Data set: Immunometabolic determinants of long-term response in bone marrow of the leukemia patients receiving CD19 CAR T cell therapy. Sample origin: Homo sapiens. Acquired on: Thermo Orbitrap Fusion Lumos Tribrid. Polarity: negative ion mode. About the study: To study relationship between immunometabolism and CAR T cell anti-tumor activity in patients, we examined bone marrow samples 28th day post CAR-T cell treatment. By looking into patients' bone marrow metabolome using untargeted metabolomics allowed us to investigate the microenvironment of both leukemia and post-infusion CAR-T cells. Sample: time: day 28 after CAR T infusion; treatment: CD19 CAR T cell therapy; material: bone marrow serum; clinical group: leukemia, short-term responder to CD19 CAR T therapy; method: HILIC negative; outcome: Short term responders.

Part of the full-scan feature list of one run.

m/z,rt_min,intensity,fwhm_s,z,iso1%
377.3427,0.94,1.2e6,2,-,-
282.0190,0.94,9.6e5,2,-,-
211.1339,0.94,5.0e5,2,-,-
201.9575,0.94,3.4e5,44,-,-
183.0118,0.94,3.0e5,3,-,-
222.1582,0.94,1.8e5,5,-,-
242.1762,0.95,9.6e5,8,-,-
251.0596,0.95,8.7e5,6,-,-
375.3271,0.95,7.4e5,2,-,-
178.2979,0.95,4.1e5,2,-,-
395.2748,0.96,1.1e6,4,-,-
156.9447,0.96,4.9e5,12,-,-
363.2521,0.97,1.0e6,3,-,-
383.3167,0.97,8.5e5,3,-,-
351.1852,0.97,4.8e5,5,-,-
325.0385,0.97,3.9e5,14,-,-
419.3536,0.98,1.3e6,4,-,-
353.3066,0.98,9.4e5,2,-,-
372.2758,0.98,6.8e5,2,-,-
70.5639,0.98,6.1e5,3,-,-
227.9972,0.98,6.0e5,9,-,-
391.2622,0.98,5.9e5,3,-,-
393.3376,0.98,5.9e5,3,-,-
381.1738,0.98,5.8e5,6,-,-
381.3382,0.98,5.3e5,4,-,-
405.3375,0.98,4.8e5,4,-,-
239.1286,0.98,4.0e5,3,-,-
241.1452,0.98,4.0e5,5,-,-
171.1027,0.99,8.5e5,3,-,-
247.0284,0.99,6.7e5,6,-,-
361.2366,0.99,6.7e5,4,-,-
367.3222,0.99,4.6e5,2,-,-
160.9375,0.99,3.4e5,7,-,-
233.9902,0.99,3.1e5,6,-,-
244.9761,1.00,1.1e6,4,-,-
291.1998,1.00,8.8e5,3,-,-
224.9710,1.00,7.4e5,5,-,-
189.9978,1.00,2.5e5,3,-,-
117.9287,1.01,1.2e6,9,-,-
463.3800,1.01,1.1e6,2,-,-
497.3850,1.01,9.1e5,2,-,-
313.1197,1.01,7.6e5,3,-,-
320.0159,1.01,4.9e5,3,-,-
480.3778,1.01,4.6e5,2,-,-
327.0180,1.01,4.1e5,2,-,-
289.9991,1.01,4.0e5,7,-,-
118.9269,1.01,3.4e5,8,-,-
499.3799,1.02,1.2e6,2,-,-
223.0458,1.02,1.1e6,2,-,-
178.2986,1.02,1.1e6,2,-,-
571.4373,1.02,1.1e6,3,-,-
267.1966,1.02,1.0e6,3,-,-
481.3900,1.02,8.1e5,2,-,-
297.0074,1.02,3.0e5,3,-,-
103.0037,1.02,2.7e5,3,-,-
471.3483,1.03,1.2e6,2,-,-
319.2284,1.03,1.1e6,5,-,-
395.3171,1.03,1.1e6,2,-,-
171.1391,1.03,8.6e5,2,-,-
114.9341,1.03,6.9e5,8,-,-
135.0452,1.03,6.7e5,2,-,-
158.0611,1.03,5.0e5,4,-,-
183.1391,1.03,4.1e5,3,-,-
195.0448,1.03,3.6e5,3,-,-
415.3224,1.04,1.1e6,2,-,-
589.4483,1.04,1.1e6,3,-,-
185.1184,1.04,1.1e6,2,-,-
159.9392,1.04,1.1e6,14,-,-
569.4783,1.04,8.0e5,3,-,-
285.2436,1.04,7.9e5,3,-,-
199.1341,1.04,2.1e5,2,-,-
321.2436,1.05,1.2e6,2,-,-
227.1290,1.05,1.2e6,3,-,-
241.1811,1.05,1.1e6,3,-,-
453.3227,1.05,9.7e5,2,-,-
206.9968,1.05,8.7e5,6,-,-
121.0295,1.05,8.2e5,3,-,-
108.0455,1.05,7.7e5,3,-,-
211.1340,1.05,7.6e5,2,-,-
239.1654,1.05,7.2e5,2,-,-
220.1470,1.05,6.7e5,8,-,-
433.2964,1.05,5.8e5,3,-,-
163.0764,1.05,4.7e5,3,-,-
165.0922,1.05,4.1e5,2,-,-
213.1496,1.05,3.6e5,3,-,-
73.0294,1.07,1.1e6,68,-,-
194.0156,1.07,6.9e5,2,-,-
345.0998,1.07,5.2e5,2,-,-
400.0797,1.07,3.9e5,2,-,-
345.1113,1.07,2.6e5,2,-,-
178.8805,1.08,4.0e5,3,-,-
233.1657,1.08,2.8e5,3,-,-
161.0456,1.08,1.4e5,13,-,-
288.0125,1.08,1.0e5,2,-,-
132.9234,1.08,9.2e5,3,-,-
221.0038,1.08,5.1e5,9,-,-
246.0192,1.08,4.2e5,4,-,-
761.5818,1.08,3.3e5,3,-,-
759.5676,1.08,3.0e5,3,-,-
142.9441,1.08,2.5e5,7,-,-
146.9084,1.08,2.5e5,3,-,-
341.9663,1.08,2.1e5,6,-,-
98.9391,1.08,2.1e5,9,-,-
174.9340,1.08,1.5e5,8,-,-
102.9320,1.08,1.2e5,9,-,-
133.9236,1.08,1.1e5,7,-,-
117.0557,1.08,1.0e5,13,-,-
148.9066,1.08,9.8e4,3,-,-
187.0123,1.08,9.5e4,4,-,-
188.9915,1.08,8.0e4,3,-,-
226.8304,1.09,5.6e5,3,-,-
222.9916,1.09,1.7e5,5,-,-
200.8591,1.09,1.3e5,3,-,-
584.2609,1.09,1.1e5,6,-,-
259.0284,1.10,1.1e5,3,-,-
241.9769,1.10,8.0e4,3,-,-
141.0169,1.11,9.1e5,3,-,-
154.0985,1.11,2.0e5,9,-,-
89.0262,1.11,1.5e5,16,-,-
261.9855,1.11,1.0e5,2,-,-
212.9107,1.11,7.7e4,3,-,-
405.0071,1.12,1.4e5,3,-,-
190.9907,1.12,8.8e4,5,-,-
125.0244,1.12,8.1e4,6,-,-
537.4166,1.13,5.3e5,4,-,-
107.0502,1.13,4.1e5,6,-,-
482.0699,1.13,2.4e5,5,-,-
535.4008,1.13,2.1e5,3,-,-
259.0475,1.13,1.7e5,7,-,-
123.0451,1.13,8.6e4,5,-,-
297.0545,1.14,9.8e5,4,-,-
192.9812,1.14,8.5e5,9,-,-
245.0490,1.14,6.5e5,6,-,-
311.2228,1.14,5.0e5,3,-,-
101.9337,1.14,4.3e5,7,-,-
241.1810,1.14,4.1e5,3,-,-
507.0656,1.14,2.9e5,2,-,-
353.0380,1.14,2.6e5,3,-,-
483.3694,1.14,2.0e5,3,-,-
481.3537,1.14,2.0e5,3,-,-
277.1449,1.14,2.0e5,3,-,-
309.2072,1.14,1.8e5,2,-,-
309.1717,1.14,1.4e5,3,-,-
483.0152,1.14,1.4e5,10,-,-
234.0156,1.14,1.3e5,5,-,-
213.0339,1.14,1.2e5,15,-,-
121.0445,1.14,1.1e5,13,-,-
182.0417,1.14,9.3e4,3,-,-
189.0109,1.14,8.5e4,5,-,-
129.0557,1.15,1.1e6,11,-,-
230.0339,1.15,8.9e5,9,-,-
134.0610,1.15,7.8e5,4,-,-
82.9541,1.15,6.8e5,4,-,-
73.5151,1.15,4.0e5,3,-,-
131.9443,1.15,4.0e5,9,-,-
215.1654,1.15,3.9e5,4,-,-
211.1339,1.15,3.3e5,4,-,-
230.0416,1.15,3.2e5,9,-,-
73.5138,1.15,2.9e5,4,-,-
243.1969,1.15,2.8e5,4,-,-
239.1651,1.15,2.7e5,6,-,-
426.0075,1.15,2.1e5,5,-,-
329.1763,1.15,1.9e5,5,-,-
253.1440,1.15,1.8e5,5,-,-
431.3169,1.15,1.4e5,3,-,-
479.3385,1.15,1.1e5,3,-,-
173.9943,1.15,1.1e5,3,-,-
220.0004,1.15,1.1e5,7,-,-
230.0452,1.16,2.4e5,8,-,-
128.9498,1.16,1.6e5,8,-,-
312.0164,1.16,1.2e5,7,-,-
605.4073,1.16,1.2e5,6,-,-
508.3411,1.17,5.7e5,5,1,31
194.0156,1.17,5.5e5,5,-,-
95.0251,1.17,1.0e5,11,-,-
115.0765,1.17,1.0e5,5,-,-
258.0440,1.18,1.1e6,8,-,-
217.0423,1.18,2.3e5,9,-,-
116.9209,1.18,2.2e5,10,-,-
230.4934,1.18,1.8e5,9,-,-
626.3479,1.18,1.2e5,2,-,-
151.0709,1.18,1.2e5,8,-,-
180.1030,1.18,9.5e4,10,-,-
82.9541,1.19,1.1e6,2,-,-
461.0335,1.19,8.7e5,7,1,20
602.3474,1.19,6.3e5,4,1,35
115.0401,1.19,4.7e5,15,-,-
506.3253,1.19,4.7e5,5,-,-
753.3776,1.19,3.9e5,5,1,40
604.3625,1.19,3.3e5,5,-,-
238.0772,1.19,3.2e5,5,-,-
391.1799,1.19,3.1e5,2,-,-
309.9696,1.19,3.1e5,9,-,-
381.1010,1.19,2.0e5,7,-,-
528.3095,1.19,1.5e5,4,-,-
773.3478,1.19,1.2e5,2,-,-
578.3472,1.20,1.3e6,3,1,35
725.3467,1.20,9.7e5,3,1,37
242.0904,1.20,8.5e5,6,-,-
333.2073,1.20,6.8e5,5,-,-
400.0795,1.20,5.9e5,4,-,-
504.3098,1.20,4.0e5,4,-,-
751.3618,1.20,3.7e5,3,1,39
248.0795,1.20,2.5e5,6,-,-
749.3464,1.20,2.2e5,3,-,-
251.9951,1.20,2.2e5,11,-,-
267.1236,1.20,2.1e5,6,-,-
363.9738,1.20,2.0e5,3,-,-
134.0247,1.20,1.8e5,11,-,-
402.0768,1.20,1.8e5,3,-,-
226.3116,1.20,1.8e5,7,-,-
186.9942,1.20,1.7e5,7,-,-
233.8055,1.20,1.6e5,7,-,-
415.3217,1.20,1.3e5,3,-,-
568.3629,1.20,1.3e5,4,-,-
149.0483,1.20,1.1e5,10,-,-
789.3902,1.20,8.6e4,3,-,-
72.9931,1.20,8.1e4,7,-,-
331.1916,1.21,6.4e5,6,1,19
421.2238,1.21,6.2e5,5,1,29
191.0021,1.21,3.3e5,5,-,-
298.0148,1.21,2.0e5,5,-,-
427.0984,1.21,1.8e5,4,-,-
263.9501,1.21,1.1e5,6,-,-
424.1981,1.21,1.1e5,3,-,-
199.0981,1.21,1.1e5,7,-,-
221.0824,1.21,9.6e4,6,-,-
84.9512,1.22,4.2e5,6,-,-
175.0248,1.22,3.9e5,3,-,-
189.0058,1.22,2.1e5,6,-,-
166.9939,1.22,8.2e4,6,-,-
82.9541,1.23,1.2e6,3,-,-
79.9572,1.23,1.1e6,4,-,-
208.9761,1.23,4.6e5,6,-,-
93.0094,1.23,2.9e5,13,-,-
298.2469,1.23,2.9e5,10,-,-
139.0071,1.23,2.7e5,3,-,-
297.0073,1.23,2.4e5,3,-,-
491.0439,1.23,1.9e5,4,-,-
229.5362,1.23,1.4e5,9,-,-
305.0342,1.23,1.3e5,3,-,-
195.9755,1.23,1.3e5,3,-,-
378.0173,1.23,1.2e5,6,-,-
388.0975,1.23,1.1e5,3,-,-
206.1548,1.23,1.0e5,9,-,-
114.9363,1.23,9.8e4,11,-,-
187.0026,1.23,9.6e4,5,-,-
118.9328,1.23,9.4e4,4,-,-
299.2591,1.24,8.6e5,6,-,-
187.9785,1.24,8.1e5,3,-,-
164.0353,1.24,6.1e5,13,-,-
243.9921,1.24,4.8e5,8,-,-
265.1476,1.24,4.2e5,13,-,-
555.0865,1.24,3.2e5,3,-,-
96.9601,1.24,3.0e5,8,-,-
179.8826,1.24,2.5e5,6,-,-
169.1233,1.24,1.4e5,5,-,-
94.9950,1.24,9.9e4,11,-,-
122.0247,1.25,4.4e5,4,-,-
453.2167,1.25,4.0e5,3,-,-
414.2041,1.25,1.2e5,5,-,-
255.1966,1.25,1.1e5,7,-,-
242.0130,1.25,9.0e4,3,-,-
377.2003,1.26,8.4e5,3,-,-
291.9958,1.26,6.0e5,4,-,-
311.2229,1.26,4.3e5,3,-,-
349.0602,1.26,2.3e5,6,-,-
193.0506,1.26,2.2e5,3,-,-
308.0713,1.26,1.5e5,3,-,-
292.1918,1.26,1.2e5,4,-,-
167.1078,1.26,1.1e5,3,-,-
163.0764,1.27,4.2e5,4,-,-
182.9886,1.27,3.5e5,71,-,-
321.0288,1.27,3.1e5,3,-,-
313.2386,1.27,2.9e5,5,-,-
211.0976,1.27,2.5e5,6,-,-
160.9374,1.27,2.3e5,14,-,-
124.9914,1.27,1.9e5,5,-,-
197.1548,1.27,1.8e5,4,-,-
337.2379,1.27,1.7e5,3,-,-
195.0412,1.27,1.6e5,9,-,-
309.2071,1.27,1.6e5,3,-,-
379.2162,1.27,1.5e5,4,-,-
363.2531,1.27,1.4e5,3,-,-
311.2957,1.27,1.3e5,6,-,-
299.1493,1.27,1.2e5,7,-,-
205.0500,1.27,1.0e5,6,-,-
287.0031,1.27,1.0e5,6,-,-
309.1727,1.27,8.7e4,3,-,-
495.4059,1.27,1.2e6,3,1,34
159.9392,1.27,8.8e5,9,1,13
137.0244,1.27,6.4e5,3,-,-
296.0710,1.27,5.5e5,3,-,-
187.1340,1.27,3.6e5,5,-,-
413.1647,1.27,2.2e5,7,-,-
93.0346,1.27,2.1e5,6,-,-
313.1196,1.27,2.0e5,13,-,-
561.4891,1.27,2.0e5,3,-,-
375.1846,1.27,1.5e5,4,-,-
253.1443,1.27,1.5e5,3,-,-
235.9719,1.27,1.4e5,4,-,-
158.9450,1.27,1.4e5,3,-,-
160.0404,1.27,1.2e5,5,-,-
383.1535,1.28,1.0e6,3,-,-
371.1899,1.28,9.8e5,3,1,18
503.4108,1.28,8.2e5,3,1,29
559.4728,1.28,5.9e5,4,1,40
212.0498,1.28,5.4e5,8,-,-
145.0489,1.28,3.2e5,14,-,-
256.0762,1.28,2.9e5,4,-,-
505.4262,1.28,2.2e5,5,-,-
531.4422,1.28,2.1e5,3,-,-
151.0514,1.28,1.7e5,11,-,-
269.0434,1.28,1.5e5,5,-,-
143.1078,1.28,1.3e5,10,-,-
267.1967,1.28,1.1e5,2,-,-
339.0183,1.28,9.4e4,3,-,-
193.0904,1.29,5.9e5,3,-,-
477.3951,1.29,4.3e5,4,1,43
415.2165,1.29,4.0e5,4,-,-
529.4266,1.29,3.9e5,4,-,-
424.1982,1.29,3.2e5,3,-,-
411.3485,1.29,3.0e5,5,-,-
195.1390,1.29,2.4e5,5,-,-
213.1133,1.29,2.4e5,3,-,-
555.4430,1.29,2.3e5,4,-,-
361.0504,1.29,1.9e5,7,-,-
341.1960,1.29,1.5e5,5,-,-
155.0351,1.29,1.3e5,2,-,-
501.3954,1.30,8.7e5,5,1,29
549.4531,1.30,5.7e5,5,1,29
451.3794,1.30,5.0e5,3,-,-
199.0071,1.30,4.6e5,3,-,-
257.0455,1.30,3.7e5,3,-,-
285.1247,1.30,3.5e5,2,-,-
223.0614,1.30,2.7e5,3,-,-
427.0984,1.30,2.0e5,3,-,-
319.2311,1.30,1.9e5,9,-,-
239.0755,1.30,1.8e5,2,-,-
361.0830,1.30,1.4e5,2,-,-
345.0999,1.30,1.4e5,3,-,-
191.0134,1.30,1.3e5,5,-,-
173.0721,1.30,1.2e5,6,-,-
122.0329,1.30,9.6e4,14,-,-
218.0129,1.31,1.0e6,5,-,-
473.3641,1.31,9.7e5,6,1,36
475.3795,1.31,6.7e5,5,1,35
298.0864,1.31,6.4e5,7,-,-
576.4724,1.31,4.8e5,6,-,-
366.0110,1.31,3.2e5,2,-,-
437.3638,1.31,2.3e5,3,-,-
248.0236,1.31,2.0e5,6,-,-
115.0765,1.31,1.8e5,7,-,-
116.0093,1.31,1.6e5,17,-,-
158.9118,1.31,1.5e5,37,-,-
573.4532,1.32,1.2e6,6,1,47
521.4212,1.32,1.1e6,5,1,32
385.1693,1.32,1.1e6,5,1,23
254.0606,1.32,6.8e5,7,-,-
423.3486,1.32,6.2e5,3,-,-
435.3482,1.32,4.8e5,5,-,-
451.3435,1.32,4.7e5,7,1,32
499.3798,1.32,3.4e5,3,-,-
443.2113,1.32,3.3e5,5,-,-
547.4376,1.32,3.0e5,6,-,-
305.2156,1.32,3.0e5,14,-,-
182.0281,1.32,2.5e5,11,-,-
471.3485,1.32,2.4e5,5,-,-
225.1135,1.32,2.0e5,3,-,-
789.3892,1.32,1.4e5,3,-,-
158.9430,1.32,1.1e5,6,-,-
421.3329,1.33,1.1e6,3,1,29
178.2979,1.33,4.4e5,3,-,-
431.3172,1.33,3.7e5,3,-,-
395.3171,1.33,1.5e5,6,-,-
73.5151,1.34,1.1e6,4,-,-
73.5137,1.34,7.8e5,4,-,-
419.3172,1.34,6.9e5,5,1,37
545.4217,1.34,5.0e5,4,1,35
579.4997,1.34,4.2e5,4,-,-
238.0287,1.34,4.1e5,3,-,-
291.2003,1.34,3.8e5,14,-,-
330.0324,1.34,3.7e5,12,-,-
352.0278,1.34,3.4e5,5,-,-
551.4683,1.34,3.2e5,6,-,-
625.0960,1.34,2.8e5,3,-,-
568.4666,1.34,2.5e5,5,-,-
407.3165,1.34,2.1e5,6,-,-
571.4378,1.34,2.1e5,5,-,-
611.1009,1.34,2.0e5,3,-,-
73.7656,1.34,1.7e5,3,-,-
104.0100,1.34,1.7e5,19,-,-
469.3541,1.34,1.6e5,3,-,-
316.0372,1.34,1.6e5,9,-,-
160.9434,1.34,1.2e5,2,-,-
575.4684,1.35,1.2e6,6,-,-
652.1149,1.35,1.1e6,4,1,31
249.0075,1.35,1.1e6,4,-,-
397.1693,1.35,9.5e5,3,1,20
92.0506,1.35,8.1e5,3,-,-
